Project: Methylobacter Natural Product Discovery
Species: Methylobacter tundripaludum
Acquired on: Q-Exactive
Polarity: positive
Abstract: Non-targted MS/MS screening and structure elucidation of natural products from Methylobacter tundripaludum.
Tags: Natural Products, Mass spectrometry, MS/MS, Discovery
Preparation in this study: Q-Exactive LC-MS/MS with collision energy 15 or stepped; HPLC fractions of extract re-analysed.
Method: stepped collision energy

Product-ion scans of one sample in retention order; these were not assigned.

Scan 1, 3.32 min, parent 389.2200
81.0700 | 1.7
95.0856 | 0.7
105.0699 | 0.6
123.1169 | 0.8
130.0652 | 1.4
151.0729 | 1.0
225.1603 | 0.7
253.1436 | 0.7
278.9949 | 0.7
297.0051 | 1.1
325.0009 | 0.7
325.0232 | 0.8
343.0114 | 2.0
343.0336 | 1.1
348.0167 | 1.7
357.1674 | 0.6
366.0275 | 1.7
371.1836 | 1.5
389.2162 | 100.0

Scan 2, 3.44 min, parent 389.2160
81.0701 | 0.6
130.0652 | 1.1
178.0612 | 1.6
237.1485 | 0.9
297.1840 | 0.7
325.0003 | 0.6
348.1039 | 0.5
371.1838 | 1.4
389.2161 | 100.0

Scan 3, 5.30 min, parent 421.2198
141.0887 | 0.7
142.9387 | 0.7
146.9819 | 15.3
203.0444 | 3.1
221.0552 | 4.8
253.1913 | 1.1
321.1436 | 17.0
339.1579 | 4.6
349.1987 | 0.6
357.1729 | 1.1
375.2512 | 1.7
421.2199 | 100.0

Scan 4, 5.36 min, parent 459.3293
99.0804 | 0.7
125.8712 | 0.5
178.8305 | 0.6
259.1302 | 0.9
270.8165 | 0.5
291.1401 | 0.6
291.1562 | 1.9
325.7805 | 0.5
347.1471 | 2.5
348.1501 | 4.1
349.9185 | 0.5
392.3281 | 0.5
413.2658 | 0.9
427.2458 | 1.8
459.3293 | 100.0

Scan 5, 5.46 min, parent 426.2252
153.1275 | 1.0
169.1224 | 1.1
258.1099 | 25.5
281.1357 | 2.1
282.1392 | 3.1
365.1946 | 1.3
366.1971 | 18.1
385.1786 | 100.0
385.2346 | 3.3

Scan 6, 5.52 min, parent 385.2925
324.3258 | 1.7
343.2223 | 2.3
344.1352 | 0.6
344.2258 | 13.4
385.2926 | 100.0

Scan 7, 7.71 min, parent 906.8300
90.9767 | 34.8
158.9641 | 52.8
226.9516 | 100.0
294.9383 | 5.3
362.9266 | 23.6
430.9138 | 12.3
498.9012 | 7.1
566.8889 | 6.9
634.8765 | 17.4
673.2914 | 1.2
702.8638 | 14.1
770.8513 | 11.3
838.8387 | 2.1
